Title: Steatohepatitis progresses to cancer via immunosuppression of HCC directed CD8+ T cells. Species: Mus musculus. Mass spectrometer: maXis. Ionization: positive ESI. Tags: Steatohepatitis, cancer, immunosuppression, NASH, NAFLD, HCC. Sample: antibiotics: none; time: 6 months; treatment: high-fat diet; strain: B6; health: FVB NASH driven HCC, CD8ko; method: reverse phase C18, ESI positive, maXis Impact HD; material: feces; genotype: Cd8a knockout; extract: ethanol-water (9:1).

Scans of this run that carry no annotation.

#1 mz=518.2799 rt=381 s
{124.124, 10}
{217.996, 10}
{273.003, 10}
{293.161, 10}
{329.248, 10}
{341.949, 10}
{365.132, 12}
{381.204, 12}
{395.227, 18}
{413.243, 10}
{414.235, 17}
{431.252, 24}
{447.236, 11}
{448.247, 15}
{449.257, 59}
{461.261, 11}
{462.829, 13}
{466.253, 17}
{467.268, 27}
{468.266, 14}
{493.246, 26}
{495.265, 100}
{496.269, 15}
{508.009, 10}
{513.271, 18}
{515.347, 19}
{515.371, 21}
{516.302, 14}

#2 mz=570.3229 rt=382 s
{162.114, 100}
{195.098, 5}
{279.154, 3}
{341.114, 4}
{357.271, 3}
{409.218, 5}
{413.230, 3}
{488.162, 4}
{511.248, 19}
{512.266, 4}
{570.322, 73}

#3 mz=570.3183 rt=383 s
{102.093, 4}
{159.034, 4}
{162.023, 5}
{162.113, 100}
{163.118, 9}
{175.076, 4}
{213.165, 4}
{290.188, 4}
{291.181, 4}
{307.201, 4}
{357.289, 6}
{389.312, 4}
{393.168, 4}
{394.194, 4}
{398.156, 6}
{430.240, 4}
{503.183, 4}
{505.287, 4}
{511.245, 10}
{512.225, 4}
{519.160, 5}
{526.120, 4}
{532.333, 5}
{533.360, 5}
{544.222, 4}
{567.703, 4}
{568.327, 4}
{570.319, 39}

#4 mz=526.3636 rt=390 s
{112.091, 12}
{142.026, 100}
{147.120, 8}
{197.052, 11}
{241.207, 10}
{252.077, 8}
{270.070, 8}
{285.030, 9}
{291.083, 10}
{326.139, 11}
{330.664, 9}
{346.139, 9}
{380.221, 9}
{383.218, 10}
{385.349, 18}
{386.340, 11}
{405.265, 10}
{420.235, 9}
{421.151, 9}
{425.198, 8}
{462.197, 9}
{463.195, 10}
{481.682, 8}
{487.346, 13}
{491.421, 9}
{511.300, 9}
{523.194, 8}
{524.786, 9}

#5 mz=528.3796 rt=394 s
{83.087, 4}
{133.103, 6}
{142.027, 100}
{149.133, 5}
{189.181, 6}
{201.165, 5}
{221.149, 4}
{233.153, 6}
{255.201, 9}
{261.151, 5}
{311.194, 7}
{325.070, 4}
{331.198, 5}
{358.286, 4}
{359.282, 4}
{367.340, 8}
{368.342, 5}
{369.214, 4}
{411.204, 7}
{413.984, 5}
{433.258, 5}
{449.248, 6}
{465.704, 5}
{489.318, 5}
{505.242, 6}
{525.282, 5}
{525.339, 4}
{525.386, 7}

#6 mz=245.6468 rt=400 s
{83.081, 22}
{93.070, 29}
{107.084, 17}
{123.116, 18}
{149.066, 19}
{151.046, 21}
{157.067, 23}
{163.070, 24}
{164.054, 26}
{171.118, 14}
{172.087, 27}
{177.084, 25}
{182.100, 16}
{184.090, 21}
{189.052, 18}
{197.107, 19}
{201.096, 18}
{211.183, 21}
{216.123, 22}
{218.145, 31}
{225.129, 84}
{226.137, 40}
{228.112, 25}
{229.169, 18}
{231.109, 16}
{234.141, 100}
{234.294, 25}
{243.143, 21}

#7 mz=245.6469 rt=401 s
{83.086, 13}
{91.048, 19}
{93.069, 18}
{107.085, 37}
{119.089, 37}
{120.091, 19}
{140.067, 17}
{143.064, 22}
{144.063, 15}
{144.093, 13}
{161.115, 16}
{162.011, 13}
{170.080, 25}
{175.087, 19}
{177.045, 16}
{177.083, 22}
{186.100, 14}
{190.171, 17}
{192.042, 15}
{216.135, 18}
{221.064, 14}
{225.137, 100}
{234.134, 52}
{238.286, 16}

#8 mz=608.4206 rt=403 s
{147.116, 2}
{163.148, 3}
{175.150, 3}
{195.139, 3}
{247.170, 6}
{275.196, 3}
{339.270, 3}
{357.279, 70}
{358.282, 24}
{395.226, 11}
{396.231, 3}
{403.273, 3}
{412.274, 5}
{413.237, 22}
{414.241, 6}
{421.276, 3}
{431.246, 24}
{432.250, 12}
{447.243, 3}
{449.257, 37}
{450.260, 11}
{467.268, 17}
{468.267, 4}
{590.412, 4}
{599.414, 9}
{599.913, 5}
{600.420, 4}
{608.419, 100}

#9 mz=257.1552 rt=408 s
{81.071, 3}
{83.086, 4}
{95.085, 5}
{149.132, 7}
{157.070, 4}
{170.078, 7}
{171.087, 7}
{177.088, 8}
{178.095, 9}
{184.096, 9}
{190.096, 4}
{191.104, 3}
{197.100, 9}
{207.122, 6}
{216.130, 17}
{224.124, 4}
{225.133, 68}
{226.131, 4}
{233.129, 6}
{234.140, 100}
{235.139, 4}
{236.140, 4}
{237.143, 16}
{243.145, 16}
{245.141, 5}
{246.148, 69}
{247.153, 4}
{255.156, 7}

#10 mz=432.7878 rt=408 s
{109.105, 5}
{120.091, 5}
{121.104, 7}
{135.117, 7}
{147.118, 12}
{149.135, 7}
{163.151, 6}
{175.147, 7}
{195.141, 7}
{201.164, 5}
{215.182, 7}
{247.169, 7}
{261.182, 5}
{357.278, 100}
{358.285, 24}
{394.262, 9}
{395.225, 27}
{396.226, 8}
{403.269, 27}
{403.768, 19}
{412.274, 63}
{412.776, 28}
{413.238, 47}
{414.238, 19}
{421.278, 55}
{421.779, 24}
{422.280, 6}
{431.248, 89}

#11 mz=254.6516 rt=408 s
{93.068, 18}
{94.037, 19}
{107.087, 24}
{147.126, 13}
{149.143, 11}
{151.069, 12}
{155.072, 11}
{159.114, 9}
{166.083, 12}
{170.085, 15}
{175.150, 10}
{177.084, 23}
{178.091, 11}
{184.094, 14}
{184.114, 10}
{189.042, 9}
{191.105, 17}
{197.079, 10}
{201.167, 12}
{216.130, 49}
{217.076, 22}
{225.135, 100}
{230.078, 9}
{233.124, 9}
{234.139, 65}
{237.146, 13}
{243.145, 20}
{246.155, 24}

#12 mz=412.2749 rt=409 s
{119.084, 26}
{135.082, 4}
{135.119, 8}
{149.136, 9}
{161.134, 7}
{167.108, 4}
{175.147, 7}
{193.127, 4}
{195.136, 5}
{201.168, 8}
{229.195, 4}
{247.170, 4}
{254.207, 4}
{321.256, 5}
{339.266, 8}
{357.238, 5}
{357.280, 100}
{358.283, 31}
{359.285, 5}
{375.284, 6}
{396.224, 4}
{397.308, 11}
{402.263, 5}
{402.763, 4}
{403.267, 10}
{403.770, 9}
{410.324, 8}
{412.281, 13}

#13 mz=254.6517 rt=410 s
{83.084, 17}
{107.084, 12}
{112.023, 8}
{131.089, 7}
{134.051, 6}
{135.116, 7}
{139.116, 6}
{147.121, 10}
{161.074, 6}
{161.133, 6}
{169.072, 6}
{177.089, 10}
{178.096, 6}
{184.100, 21}
{191.085, 7}
{198.113, 7}
{205.109, 7}
{207.122, 16}
{212.114, 8}
{216.131, 16}
{225.136, 100}
{233.128, 15}
{234.139, 99}
{237.141, 12}
{241.114, 9}
{243.142, 30}
{246.130, 9}
{246.155, 17}

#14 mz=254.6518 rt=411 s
{81.071, 6}
{93.066, 5}
{128.055, 7}
{133.100, 5}
{143.054, 6}
{147.118, 6}
{152.956, 6}
{157.075, 8}
{164.078, 6}
{165.033, 6}
{170.079, 10}
{171.087, 8}
{178.100, 11}
{184.093, 11}
{197.100, 11}
{207.124, 26}
{212.124, 5}
{216.130, 13}
{218.857, 6}
{225.133, 66}
{232.093, 5}
{233.132, 16}
{234.139, 100}
{235.099, 8}
{235.140, 6}
{237.141, 9}
{243.139, 17}
{245.857, 8}

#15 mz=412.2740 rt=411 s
{109.102, 6}
{119.086, 37}
{130.053, 6}
{135.081, 6}
{135.116, 9}
{147.067, 7}
{147.115, 7}
{195.142, 5}
{207.136, 5}
{211.149, 5}
{215.185, 5}
{225.165, 5}
{249.183, 6}
{261.181, 4}
{275.202, 11}
{303.225, 4}
{339.265, 9}
{340.270, 4}
{341.250, 4}
{357.280, 100}
{358.286, 42}
{359.291, 10}
{375.283, 8}
{394.261, 5}
{396.295, 6}
{397.307, 24}
{403.272, 14}
{412.270, 25}

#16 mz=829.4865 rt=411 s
{299.261, 3}
{357.277, 12}
{437.194, 100}
{438.196, 28}
{440.278, 5}

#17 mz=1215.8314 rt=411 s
{357.283, 6}
{431.251, 9}
{432.263, 4}
{433.210, 3}
{449.258, 12}
{467.271, 8}
{627.400, 5}
{820.475, 3}
{823.538, 100}
{824.465, 3}
{824.544, 46}
{825.551, 11}
{826.541, 4}
{1215.832, 13}

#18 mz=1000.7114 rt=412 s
{195.139, 18}
{301.136, 8}
{357.280, 92}
{358.281, 19}
{394.243, 9}
{431.248, 13}
{447.214, 10}
{447.238, 9}
{449.258, 36}
{450.271, 8}
{467.271, 11}
{599.417, 22}
{607.411, 7}
{607.437, 9}
{607.913, 11}
{608.424, 100}
{608.920, 77}
{609.426, 42}
{609.928, 13}
{785.581, 8}
{804.553, 21}
{805.067, 29}
{805.574, 19}
{806.527, 13}
{808.550, 9}
{823.536, 37}
{824.544, 27}
{825.543, 12}

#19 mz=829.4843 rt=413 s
{299.259, 9}
{357.282, 26}
{358.279, 8}
{375.295, 4}
{422.270, 3}
{436.267, 3}
{437.192, 100}
{438.198, 22}
{439.201, 7}
{440.276, 23}
{441.290, 4}
{449.256, 5}
{507.314, 3}
{608.925, 4}
{631.904, 5}
{632.414, 4}

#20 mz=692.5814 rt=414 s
{252.270, 10}
{253.273, 3}
{264.265, 5}
{282.280, 100}
{283.284, 22}
{284.289, 4}
{300.289, 77}
{301.294, 18}

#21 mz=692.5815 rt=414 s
{252.269, 14}
{264.271, 3}
{282.281, 100}
{283.284, 23}
{300.290, 99}
{301.294, 18}

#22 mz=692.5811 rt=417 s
{253.269, 3}
{264.265, 5}
{282.280, 100}
{283.283, 19}
{300.290, 65}
{301.296, 13}

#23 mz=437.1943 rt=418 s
{157.090, 6}
{172.128, 8}
{202.170, 11}
{217.985, 5}
{228.982, 6}
{233.149, 6}
{299.260, 31}
{300.265, 6}
{305.919, 6}
{351.082, 5}
{357.282, 9}
{358.284, 7}
{371.211, 6}
{379.231, 15}
{381.340, 5}
{404.771, 6}
{408.833, 7}
{413.251, 10}
{414.239, 7}
{416.012, 6}
{417.309, 9}
{426.773, 7}
{427.271, 9}
{434.245, 5}
{434.312, 6}
{434.753, 5}
{435.236, 6}
{437.193, 100}

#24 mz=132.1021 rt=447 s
{86.096, 29}
{89.011, 13}
{98.017, 9}
{109.021, 11}
{132.104, 100}

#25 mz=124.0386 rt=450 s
{82.058, 11}
{109.039, 21}
{119.159, 16}
{124.041, 100}

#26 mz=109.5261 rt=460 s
{78.000, 100}
{87.004, 63}
{88.024, 80}
{90.904, 49}
{96.009, 51}
{108.017, 57}

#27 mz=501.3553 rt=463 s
{83.085, 17}
{118.072, 9}
{154.933, 8}
{161.102, 11}
{176.146, 8}
{192.020, 7}
{219.173, 11}
{229.137, 9}
{231.174, 9}
{234.229, 9}
{322.200, 8}
{327.111, 8}
{339.222, 9}
{340.175, 12}
{352.319, 9}
{357.142, 9}
{360.110, 12}
{399.168, 10}
{431.249, 9}
{465.411, 8}
{485.290, 7}
{487.668, 12}
{490.315, 9}
{498.322, 8}
{499.284, 10}
{499.331, 14}
{499.384, 9}
{501.353, 100}

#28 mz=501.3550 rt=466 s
{86.099, 8}
{104.108, 5}
{121.104, 5}
{133.049, 5}
{165.063, 6}
{175.962, 7}
{177.163, 5}
{199.089, 5}
{243.128, 5}
{321.284, 7}
{342.118, 7}
{350.305, 5}
{365.036, 5}
{365.281, 6}
{387.673, 5}
{395.233, 5}
{412.230, 5}
{416.726, 6}
{431.001, 5}
{443.255, 12}
{444.261, 5}
{459.289, 5}
{466.163, 5}
{475.259, 5}
{498.368, 7}
{499.301, 7}
{499.369, 17}
{501.355, 100}

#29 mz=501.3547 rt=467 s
{118.927, 7}
{131.022, 6}
{140.074, 4}
{163.115, 4}
{173.089, 4}
{185.072, 4}
{186.099, 4}
{187.146, 4}
{195.009, 4}
{214.020, 4}
{227.082, 4}
{231.023, 4}
{277.217, 6}
{301.778, 5}
{311.190, 4}
{362.195, 4}
{364.121, 4}
{375.240, 4}
{376.293, 5}
{416.225, 4}
{431.251, 9}
{443.254, 13}
{448.759, 4}
{490.030, 4}
{498.228, 4}
{499.328, 10}
{499.384, 7}
{501.353, 100}

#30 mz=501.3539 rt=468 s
{104.101, 5}
{144.093, 4}
{157.062, 3}
{167.042, 3}
{175.096, 5}
{184.076, 7}
{185.075, 3}
{201.128, 5}
{202.018, 4}
{251.140, 4}
{299.272, 3}
{312.242, 3}
{313.265, 4}
{314.121, 5}
{319.304, 3}
{332.660, 4}
{339.217, 4}
{354.133, 3}
{426.267, 4}
{432.891, 4}
{443.253, 4}
{449.264, 4}
{458.228, 7}
{481.787, 4}
{489.271, 4}
{499.382, 15}
{499.440, 3}
{501.357, 100}

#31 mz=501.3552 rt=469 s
{108.010, 3}
{137.036, 2}
{168.028, 3}
{169.122, 2}
{187.151, 3}
{222.149, 3}
{233.161, 3}
{265.208, 4}
{274.225, 3}
{339.284, 2}
{348.069, 3}
{356.106, 2}
{383.153, 3}
{394.191, 4}
{409.358, 4}
{441.347, 3}
{443.267, 3}
{449.243, 3}
{453.693, 2}
{456.670, 3}
{459.250, 3}
{465.054, 2}
{473.271, 2}
{473.760, 3}
{499.261, 4}
{499.329, 5}
{499.382, 11}
{501.354, 100}

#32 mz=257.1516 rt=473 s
{95.084, 5}
{123.116, 7}
{149.042, 4}
{180.958, 6}
{214.915, 4}
{234.158, 7}
{238.210, 5}
{253.059, 6}
{254.158, 8}
{257.151, 100}

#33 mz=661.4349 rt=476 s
{176.146, 4}
{229.156, 100}
{230.159, 8}
{316.167, 3}
{330.655, 4}
{389.189, 7}
{569.226, 3}
{580.263, 3}
{582.292, 3}
{641.294, 3}
{661.435, 37}

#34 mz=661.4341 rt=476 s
{152.063, 3}
{177.041, 3}
{229.065, 3}
{229.155, 100}
{230.155, 10}
{250.985, 4}
{337.206, 4}
{339.288, 3}
{360.223, 3}
{389.186, 12}
{470.283, 4}
{616.851, 3}
{640.045, 4}
{659.330, 4}
{661.437, 20}

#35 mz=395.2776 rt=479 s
{95.082, 11}
{149.128, 5}
{160.057, 7}
{171.112, 5}
{203.184, 6}
{214.909, 6}
{215.180, 5}
{226.089, 6}
{229.198, 5}
{242.052, 6}
{310.106, 8}
{311.303, 7}
{317.243, 6}
{335.196, 5}
{337.202, 5}
{338.237, 6}
{348.185, 5}
{350.279, 5}
{353.342, 6}
{365.197, 6}
{368.697, 8}
{371.187, 5}
{374.364, 9}
{376.210, 5}
{381.148, 5}
{391.878, 7}
{393.344, 7}
{395.278, 100}

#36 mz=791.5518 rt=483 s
{316.157, 3}
{359.292, 8}
{360.313, 4}
{397.241, 26}
{398.257, 6}
{399.252, 3}
{399.326, 4}
{400.291, 3}
{415.252, 48}
{416.255, 12}
{417.294, 5}
{433.262, 66}
{434.270, 11}
{441.231, 4}
{451.274, 100}
{452.276, 33}
{453.267, 4}
{476.199, 4}
{698.683, 3}
{791.548, 63}

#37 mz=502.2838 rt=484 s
{95.092, 4}
{125.032, 11}
{184.075, 5}
{397.242, 10}
{398.241, 3}
{415.256, 31}
{416.247, 4}
{433.264, 60}
{434.266, 16}
{435.269, 4}
{451.272, 100}
{452.277, 19}
{453.279, 6}
{461.262, 3}
{479.272, 41}
{480.274, 18}
{499.374, 14}
{500.374, 5}

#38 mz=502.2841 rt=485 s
{125.034, 5}
{397.243, 6}
{399.236, 4}
{415.252, 25}
{416.259, 7}
{433.262, 33}
{434.260, 10}
{451.273, 100}
{452.277, 14}
{461.265, 4}
{479.268, 53}
{480.268, 11}
{481.279, 4}
{499.339, 11}
{499.370, 10}
{500.375, 4}

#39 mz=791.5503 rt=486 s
{161.135, 3}
{235.170, 5}
{254.260, 4}
{259.140, 4}
{347.246, 3}
{359.296, 8}
{397.243, 12}
{398.250, 3}
{411.747, 3}
{415.253, 34}
{416.255, 10}
{417.259, 4}
{432.022, 4}
{433.264, 55}
{434.270, 7}
{435.273, 4}
{437.266, 5}
{451.271, 100}
{452.278, 15}
{539.840, 3}
{545.212, 3}
{599.324, 4}
{683.930, 3}
{759.905, 3}
{764.602, 3}
{791.548, 62}

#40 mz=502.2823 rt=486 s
{125.031, 7}
{147.115, 3}
{397.244, 6}
{415.254, 25}
{433.264, 55}
{434.268, 10}
{449.366, 3}
{451.272, 100}
{452.278, 26}
{453.276, 6}
{454.279, 3}
{461.249, 7}
{479.268, 43}
{480.270, 8}
{481.269, 4}
{499.301, 4}
{499.344, 15}
{499.379, 13}
{500.278, 4}
{500.317, 4}
{500.344, 7}
{500.384, 11}

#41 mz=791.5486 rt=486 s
{109.101, 5}
{147.115, 6}
{213.983, 7}
{279.120, 6}
{359.286, 9}
{377.263, 8}
{397.242, 32}
{398.251, 11}
{411.204, 5}
{411.761, 5}
{415.251, 39}
{415.300, 5}
{416.254, 11}
{432.033, 7}
{433.263, 85}
{434.271, 31}
{451.221, 6}
{451.274, 100}
{452.280, 53}
{453.276, 13}
{469.280, 6}
{478.239, 6}
{565.511, 6}
{575.503, 6}
{587.576, 5}
{621.458, 6}
{788.499, 7}
{791.546, 77}

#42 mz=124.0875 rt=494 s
{79.020, 4}
{81.068, 4}
{91.008, 4}
{91.026, 4}
{96.045, 3}
{97.028, 3}
{100.030, 9}
{102.967, 3}
{102.989, 3}
{113.045, 7}
{118.036, 3}
{124.086, 100}

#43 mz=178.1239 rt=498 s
{97.063, 7}
{97.994, 16}
{104.976, 6}
{119.049, 10}
{137.923, 5}
{155.972, 8}
{175.059, 15}
{178.125, 100}

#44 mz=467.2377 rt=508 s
{128.022, 5}
{173.134, 6}
{224.104, 4}
{257.086, 10}
{282.080, 5}
{284.136, 6}
{288.173, 9}
{291.227, 5}
{304.111, 5}
{310.269, 5}
{319.018, 6}
{325.050, 5}
{328.189, 6}
{333.168, 5}
{339.967, 5}
{345.186, 8}
{347.250, 5}
{368.244, 5}
{377.714, 4}
{411.352, 5}
{423.944, 6}
{431.727, 5}
{435.411, 7}
{439.495, 5}
{441.289, 4}
{447.825, 5}
{465.357, 5}
{467.239, 100}

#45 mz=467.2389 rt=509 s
{123.115, 5}
{133.101, 5}
{144.077, 6}
{149.099, 13}
{155.013, 5}
{157.020, 5}
{169.105, 5}
{203.023, 5}
{227.173, 5}
{251.094, 5}
{254.981, 6}
{267.211, 6}
{317.245, 5}
{324.292, 6}
{356.308, 6}
{357.227, 5}
{381.207, 5}
{386.174, 5}
{392.894, 5}
{393.041, 6}
{405.219, 5}
{419.758, 5}
{455.792, 5}
{459.757, 6}
{461.233, 5}
{464.258, 8}
{465.396, 6}
{467.238, 100}

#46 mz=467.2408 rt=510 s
{91.054, 7}
{97.993, 7}
{106.989, 9}
{110.074, 7}
{111.044, 8}
{130.048, 7}
{131.086, 8}
{131.115, 8}
{137.073, 6}
{140.066, 7}
{149.098, 14}
{151.049, 6}
{173.022, 7}
{204.051, 8}
{211.043, 9}
{245.108, 8}
{316.244, 8}
{330.261, 7}
{383.268, 6}
{390.130, 6}
{392.242, 9}
{393.194, 7}
{425.837, 10}
{428.270, 7}
{429.389, 8}
{447.764, 8}
{465.243, 7}
{467.237, 100}

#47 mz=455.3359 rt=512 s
{81.069, 6}
{84.088, 5}
{105.071, 5}
{109.098, 5}
{115.041, 8}
{125.095, 6}
{137.087, 6}
{173.134, 7}
{203.109, 5}
{219.028, 5}
{226.814, 7}
{229.050, 8}
{249.224, 5}
{272.067, 6}
{289.169, 6}
{309.204, 6}
{317.283, 7}
{318.721, 8}
{349.158, 7}
{354.237, 5}
{375.228, 5}
{396.139, 7}
{437.371, 8}
{443.732, 6}
{449.778, 5}
{452.374, 15}
{453.367, 7}
{455.336, 100}

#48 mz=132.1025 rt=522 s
{86.097, 100}
{132.103, 55}

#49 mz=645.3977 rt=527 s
{86.098, 11}
{186.054, 12}
{205.011, 10}
{234.143, 10}
{245.155, 9}
{266.105, 11}
{274.223, 10}
{311.176, 12}
{349.194, 10}
{355.215, 11}
{369.359, 10}
{376.772, 10}
{402.361, 11}
{469.365, 49}
{469.737, 9}
{470.373, 19}
{472.750, 11}
{475.723, 15}
{492.916, 12}
{501.281, 11}
{506.275, 17}
{543.340, 12}
{570.273, 9}
{604.721, 9}
{629.466, 10}
{643.354, 13}
{643.423, 28}
{645.396, 100}

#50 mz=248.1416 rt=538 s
{81.070, 28}
{83.087, 8}
{95.085, 13}
{97.105, 7}
{100.975, 6}
{107.023, 9}
{124.094, 10}
{126.032, 100}
{136.974, 7}
{146.961, 4}
{149.941, 7}
{154.998, 6}
{171.119, 9}
{179.018, 5}
{179.042, 12}
{190.038, 18}
{190.991, 13}
{193.117, 4}
{203.138, 16}
{206.020, 6}
{206.087, 10}
{206.112, 10}
{207.101, 8}
{209.044, 7}
{212.065, 7}
{212.150, 35}
{221.107, 9}
{222.104, 4}

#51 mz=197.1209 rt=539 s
{81.069, 11}
{93.072, 10}
{95.087, 4}
{98.975, 9}
{102.970, 14}
{105.042, 9}
{107.089, 7}
{107.102, 8}
{121.099, 7}
{123.117, 10}
{128.945, 7}
{131.001, 38}
{133.068, 8}
{138.142, 8}
{142.122, 11}
{149.012, 100}
{151.146, 9}
{163.150, 7}
{167.026, 40}
{175.151, 10}
{183.053, 12}
{185.033, 8}
{197.117, 51}
